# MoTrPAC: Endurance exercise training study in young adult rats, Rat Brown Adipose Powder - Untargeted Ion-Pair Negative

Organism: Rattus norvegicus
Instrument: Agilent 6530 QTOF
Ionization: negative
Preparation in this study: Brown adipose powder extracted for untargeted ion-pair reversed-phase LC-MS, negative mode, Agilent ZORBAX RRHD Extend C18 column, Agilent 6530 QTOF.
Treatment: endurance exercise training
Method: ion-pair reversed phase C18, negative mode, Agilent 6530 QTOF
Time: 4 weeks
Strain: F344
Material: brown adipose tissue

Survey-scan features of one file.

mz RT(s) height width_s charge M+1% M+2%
798.565 935 7.5e3 5 1 50 -
606.239 935 6.7e3 6 1 32 -
1194.162 935 5.7e3 6 1 35 17
782.571 935 5.3e3 4 1 52 15
691.216 935 4.5e3 6 - - -
743.447 935 3.1e3 9 1 48 -
482.169 935 2.6e3 5 - - -
726.390 935 2.3e3 5 - - -
470.214 936 1.1e4 6 - - -
485.145 936 7.2e3 5 1 22 33
467.240 936 6.8e3 6 - - -
714.433 936 6.3e3 4 1 32 -
824.585 936 4.4e3 6 1 67 -
711.459 936 3.9e3 5 - - -
776.195 936 3.6e3 6 - - -
955.676 936 3.2e3 4 - - -
504.310 936 3.2e3 6 - - -
625.337 936 3.1e3 5 1 55 -
708.396 936 2.9e3 7 - - -
558.261 936 2.7e3 5 - - -
861.172 936 2.3e3 5 - - -
609.352 937 9.1e3 5 1 43 -
466.295 937 8.6e3 6 1 32 -
737.487 937 5.4e3 6 1 47 -
886.192 937 4.9e3 5 - - -
812.254 937 4.4e3 13 3 94 -
594.342 937 4.4e3 5 - - -
606.377 937 3.5e3 7 1 39 -
358.297 937 3.1e3 4 - - -
982.208 937 2.8e3 10 - - -
694.329 937 2.6e3 4 - - -
631.259 938 9.6e3 5 - - -
716.237 938 7.6e3 6 - - -
475.246 938 7.2e3 5 1 26 -
801.215 938 6.4e3 6 1 60 -
971.169 938 3.9e3 4 - - -
546.284 938 3.8e3 10 - - -
520.313 938 3.4e3 6 - - -
560.224 938 3.2e3 5 - - -
407.257 938 2.8e3 5 - - -
1056.149 938 2.6e3 5 1 87 36
645.202 938 2.6e3 4 - - -
605.456 939 1.2e4 4 - - -
656.315 939 7.1e3 7 1 30 -
826.270 939 6.8e3 8 1 32 -
741.292 939 4.8e3 7 1 42 -
788.581 940 1.1e4 4 1 43 19
547.278 940 7.9e3 6 - - -
632.258 940 6.9e3 7 1 25 -
717.234 940 6.1e3 7 1 30 -
911.247 940 5.6e3 7 1 39 -
544.283 940 4.4e3 34 - - -
996.223 940 4.0e3 6 1 41 -
887.191 940 3.2e3 7 1 36 -
402.298 940 3.2e3 40 - - -
1081.202 940 2.7e3 7 1 57 -
663.458 941 1.3e4 4 1 38 -
666.432 941 1.0e4 5 1 40 -
680.296 941 9.4e3 7 - - -
443.239 941 9.3e3 6 1 31 -
241.217 941 9.3e3 6 1 22 -
461.144 941 8.7e3 7 1 25 57
449.188 941 7.7e3 7 1 22 -
883.676 941 7.2e3 4 1 73 -
609.526 941 5.5e3 6 1 43 -
774.565 941 5.2e3 6 1 56 -
384.237 941 4.4e3 6 - - -
765.274 941 4.0e3 6 - - -
531.192 941 3.3e3 5 - - -
601.481 941 3.1e3 4 - - -
800.580 941 2.6e3 7 1 51 -
748.439 941 2.4e3 4 - - -
850.250 942 4.4e3 5 - - -
528.216 942 3.7e3 6 - - -
935.227 942 2.7e3 6 - - -
567.342 942 2.7e3 8 - - -
972.167 942 2.6e3 7 - - -
458.170 942 2.5e3 7 - - -
656.831 943 1.3e4 21 - - -
741.809 943 1.3e4 21 - - -
416.283 943 5.2e3 5 - - -
736.056 943 2.4e3 12 - - -
1038.018 943 2.4e3 10 - - -
486.876 944 1.2e4 21 - - -
631.471 944 7.9e3 3 1 33 -
626.348 944 5.4e3 5 1 26 -
868.064 944 2.6e3 21 - - -
384.311 945 5.1e3 6 1 33 -
543.342 946 1.2e4 6 1 34 -
565.288 946 7.1e3 6 - - -
540.366 946 5.4e3 7 1 31 -
650.264 946 4.7e3 6 1 26 -
706.311 946 3.9e3 6 1 35 -
735.242 946 3.8e3 7 1 39 -
387.287 946 3.0e3 6 - - -
820.219 946 2.9e3 6 - - -
802.593 946 2.5e3 5 - - -
852.611 947 9.8e3 5 1 66 18
667.356 947 8.2e3 7 1 41 12
805.441 947 4.5e3 5 1 55 -
409.265 947 3.0e3 4 - - -
834.532 947 2.9e3 6 1 49 -
1095.217 948 1.2e4 9 1 38 13
1180.194 948 9.9e3 9 1 36 15
1193.692 948 7.5e3 6 1 65 26
664.382 948 7.2e3 6 1 46 -
495.302 948 2.7e3 44 - - -
1051.517 948 2.4e3 8 1 52 -
481.124 949 2.7e3 23 - - -
465.300 949 2.7e3 5 - - -
352.210 949 2.4e3 4 - - -
974.383 950 7.1e3 5 1 48 22
1059.361 951 3.9e3 6 1 49 23
613.336 951 3.7e3 5 1 38 -
953.042 951 3.0e3 8 - - -
530.325 951 2.9e3 5 - - -
431.313 951 2.5e3 5 - - -
602.348 952 1.3e4 5 1 45 -
494.300 952 5.5e3 63 - - -
396.146 952 4.0e3 26 1 34 -
596.354 952 3.7e3 6 1 45 -
566.380 952 2.8e3 6 - - -
401.899 953 9.6e3 22 - - -
1081.718 953 7.3e3 19 1 11 -
610.373 953 6.5e3 7 - - -
1166.695 953 6.3e3 17 - - -
231.944 953 5.3e3 22 - - -
316.921 953 4.9e3 22 - - -
578.349 953 2.5e3 7 1 31 -
826.786 954 1.1e4 19 - - -
911.764 954 1.0e4 9 - - -
996.741 954 9.0e3 9 1 8 9
715.415 954 8.1e3 6 1 44 -
250.145 954 5.9e3 5 - - -
611.373 954 5.7e3 7 - - -
755.446 954 3.3e3 6 - - -
712.440 954 3.2e3 6 1 36 -
566.102 954 2.7e3 10 - - -
877.497 954 2.6e3 6 - - -
450.300 954 2.6e3 13 - - -
495.139 954 2.3e3 21 - - -
829.266 955 6.4e3 5 1 34 -
1054.351 955 5.5e3 6 1 46 22
999.221 955 3.9e3 4 - - -
821.451 955 3.3e3 5 1 45 -
1084.198 955 3.1e3 4 - - -
313.170 955 2.5e3 17 - - -
990.174 956 8.2e3 4 - - -
744.286 956 7.9e3 5 1 33 -
914.243 956 4.7e3 4 - - -
489.357 956 3.9e3 8 1 46 -
571.354 956 3.1e3 4 - - -
1169.176 956 3.1e3 4 - - -
633.487 956 2.7e3 4 - - -
472.232 956 2.4e3 5 - - -
905.197 957 8.8e3 7 - - -
983.608 957 6.2e3 4 1 49 -
486.381 957 5.4e3 6 1 30 -
970.671 957 5.2e3 4 1 50 -
828.612 958 1.2e4 5 1 63 14
1173.629 958 6.9e3 5 - - -
543.306 958 6.4e3 6 - - -
1075.714 958 5.3e3 5 1 56 17
647.291 958 3.4e3 5 1 38 -
500.264 959 6.1e3 7 1 39 -
672.336 959 5.3e3 14 - - -
644.317 959 3.6e3 5 - - -
848.549 959 3.0e3 13 - - -
451.285 959 2.5e3 5 - - -
437.268 960 1.0e4 7 1 25 5
1187.743 960 6.0e3 5 1 64 22
143.992 960 5.2e3 16 - - -
835.548 960 4.8e3 6 1 59 -
746.384 960 4.0e3 5 1 47 -
610.405 960 3.6e3 5 1 40 -
960.630 960 2.3e3 6 - - -
1190.719 961 1.0e4 6 1 52 24
749.359 961 5.6e3 8 1 40 -
558.332 961 5.0e3 9 1 37 51
834.532 961 3.6e3 14 - - -
441.250 961 2.3e3 5 - - -
611.526 962 3.9e3 5 1 47 -
878.628 962 3.6e3 4 1 48 18
506.326 964 6.9e3 7 1 30 -
422.214 965 1.2e4 7 1 24 -
419.241 965 1.1e4 7 1 25 -
615.459 965 1.0e4 5 1 43 -
1056.819 965 6.0e3 6 1 60 30
811.677 965 5.2e3 5 1 42 -
752.333 965 4.0e3 12 - - -
945.578 965 3.9e3 6 1 62 26
948.553 965 3.0e3 6 1 65 -
942.605 965 2.7e3 4 1 43 -
504.218 965 2.6e3 8 - - -
630.388 965 2.6e3 6 - - -
837.311 965 2.4e3 8 1 28 -
437.145 966 8.1e3 7 1 19 34
618.434 966 5.5e3 5 1 39 -
425.188 966 4.5e3 8 - - -
611.368 967 1.1e4 7 1 48 13
608.393 967 6.1e3 7 1 42 -
549.344 967 3.3e3 6 1 51 -
130.945 969 4.8e3 52 - - -
537.489 970 9.5e3 5 1 40 -
559.471 970 5.3e3 4 1 33 -
1180.194 972 1.2e4 16 1 36 13
413.267 972 1.1e4 6 1 32 -
854.628 972 8.8e3 6 1 55 -
613.525 972 3.5e3 4 1 47 -
667.490 973 1.3e4 5 1 34 -
445.255 973 1.1e4 7 1 28 -
463.160 973 9.3e3 7 1 25 54
451.204 973 8.7e3 7 1 19 -
889.725 973 6.4e3 5 1 53 16
889.589 973 5.5e3 7 1 53 -
886.613 973 4.9e3 7 1 66 15
1096.220 973 4.6e3 14 - - -
611.544 973 4.4e3 8 1 47 -
685.519 973 4.1e3 4 1 49 -
530.232 973 3.6e3 7 1 36 -
651.448 973 3.4e3 7 1 41 -
533.207 973 3.0e3 7 - - -
717.506 973 2.9e3 5 1 51 -
939.738 973 2.9e3 4 - - -
670.464 974 8.6e3 6 1 48 12
771.480 974 3.6e3 11 1 49 -
527.259 974 2.4e3 6 - - -
684.345 976 2.7e3 9 - - -
495.313 976 2.5e3 10 - - -
854.301 977 3.1e3 6 - - -
549.293 978 8.9e3 6 - - -
634.271 978 5.9e3 6 1 25 -
719.247 978 5.2e3 6 1 27 -
804.224 978 4.2e3 6 1 29 -
578.349 979 1.0e4 5 1 31 12
494.300 979 5.2e3 4 - - -
889.203 979 3.1e3 6 1 42 -
974.180 979 2.8e3 6 - - -
373.296 980 3.7e3 5 - - -
569.357 981 4.1e3 10 - - -
418.299 981 2.4e3 5 - - -
354.227 982 2.5e3 5 - - -
391.290 984 3.1e3 7 - - -
793.304 984 2.3e3 6 1 54 -
445.369 985 9.9e3 6 1 35 -
708.328 985 5.2e3 6 1 44 -
604.365 985 4.7e3 6 - - -
492.319 985 3.3e3 16 - - -
444.316 986 5.4e3 6 1 41 -
443.248 986 3.6e3 7 1 36 -
769.323 986 2.8e3 8 1 38 -
506.244 986 2.7e3 5 1 31 -
596.394 987 1.0e4 8 1 33 -
1166.697 987 8.4e3 39 - - -
389.268 987 7.4e3 6 1 32 -
684.346 987 5.3e3 7 1 33 -
386.328 987 5.0e3 6 1 26 -
854.300 987 4.5e3 8 1 43 -
939.278 987 3.3e3 8 1 44 -
1024.256 987 2.5e3 8 1 40 -
392.242 988 6.3e3 7 1 29 -
1038.018 988 3.6e3 43 - - -
467.288 988 3.6e3 9 1 49 -
481.124 989 3.3e3 38 - - -
399.322 989 3.2e3 13 - - -
1081.719 991 1.0e4 69 - - -
852.543 991 4.8e3 15 - - -
861.503 991 3.7e3 5 1 69 -
848.561 991 3.5e3 12 - - -
313.170 991 2.5e3 50 - - -
354.227 992 5.4e3 5 - - -
357.281 992 5.2e3 9 - - -
351.252 992 5.0e3 5 - - -
953.042 994 2.9e3 64 - - -
980.435 994 2.5e3 6 1 42 -
445.369 995 5.3e3 5 1 44 -
571.373 996 4.4e3 9 1 53 -
772.514 996 3.4e3 16 1 42 -
748.486 996 3.0e3 10 1 44 -
851.540 997 9.8e3 30 - - -
847.539 997 3.0e3 4 - - -
877.555 998 4.4e3 13 - - -
572.311 999 2.9e3 9 1 57 -
544.281 1007 5.7e3 58 - - -
415.325 1007 2.5e3 10 - - -
847.520 1008 7.5e3 10 - - -
729.648 1008 3.1e3 10 - - -
633.362 1010 2.8e3 6 - - -
1146.202 1010 2.4e3 6 1 42 -
636.337 1011 1.2e4 6 1 40 9
721.315 1011 8.1e3 6 1 34 -
806.293 1011 6.4e3 7 1 43 17
891.269 1011 4.6e3 6 1 38 -
976.248 1011 3.7e3 8 1 35 -
1061.224 1011 2.6e3 6 1 48 -
580.384 1011 2.4e3 10 - - -
613.384 1015 1.1e4 7 - - -
577.375 1016 8.2e3 7 1 40 -
484.278 1016 3.8e3 9 1 37 -
792.521 1016 2.6e3 18 - - -
662.353 1016 2.5e3 6 - - -
640.371 1017 1.1e4 7 1 36 -
610.409 1017 4.9e3 7 1 38 -
843.574 1017 4.5e3 29 1 68 -
463.290 1022 6.0e3 9 1 48 -
462.201 1022 2.3e3 9 - - -
895.771 1023 6.3e3 6 1 61 21
945.489 1023 5.8e3 6 1 53 17
359.296 1023 4.3e3 6 1 30 -
671.521 1024 1.3e4 6 1 53 15
447.270 1024 1.3e4 8 1 28 -
465.176 1024 9.5e3 8 1 24 42
453.220 1024 8.4e3 8 1 20 -
674.496 1024 8.0e3 6 1 38 -
613.560 1024 5.8e3 8 1 45 22
983.816 1024 4.4e3 8 1 54 -
1012.861 1024 3.4e3 13 1 53 30
538.197 1024 2.5e3 6 - - -
529.275 1024 2.4e3 8 - - -
753.523 1024 2.3e3 5 - - -
1029.874 1025 4.6e3 9 1 73 41
532.248 1025 3.7e3 8 - - -
535.222 1025 3.2e3 8 - - -
626.548 1027 3.0e3 34 1 48 -
572.313 1028 3.5e3 9 1 52 -
861.626 1028 2.5e3 18 - - -
615.534 1029 6.0e3 4 1 48 -
593.552 1029 5.2e3 6 1 41 -
605.407 1030 4.6e3 6 1 45 -
1011.857 1030 4.4e3 15 - - -
564.346 1030 4.1e3 6 1 37 -
476.261 1030 2.4e3 6 - - -
977.912 1031 8.6e3 6 1 75 32
668.403 1031 5.4e3 7 - - -
619.568 1031 2.8e3 4 - - -
641.551 1031 2.6e3 4 - - -
833.531 1031 2.6e3 16 - - -
409.312 1037 9.0e3 6 1 32 -
945.489 1037 6.8e3 6 1 62 -
1030.466 1037 3.9e3 6 1 56 -
1115.446 1037 2.3e3 7 1 53 -
463.289 1038 1.1e4 8 1 35 11
373.312 1038 3.2e3 5 - - -
590.446 1039 1.1e4 7 1 44 12
684.398 1039 5.5e3 7 1 35 -
621.402 1039 5.4e3 6 1 27 23
446.331 1039 5.0e3 6 - - -
778.561 1040 2.3e3 16 - - -
477.307 1041 4.6e3 6 1 30 -
472.347 1042 9.1e3 6 1 31 -
297.280 1045 1.3e4 7 1 22 -
819.633 1045 2.8e3 11 - - -
313.167 1045 2.4e3 26 - - -
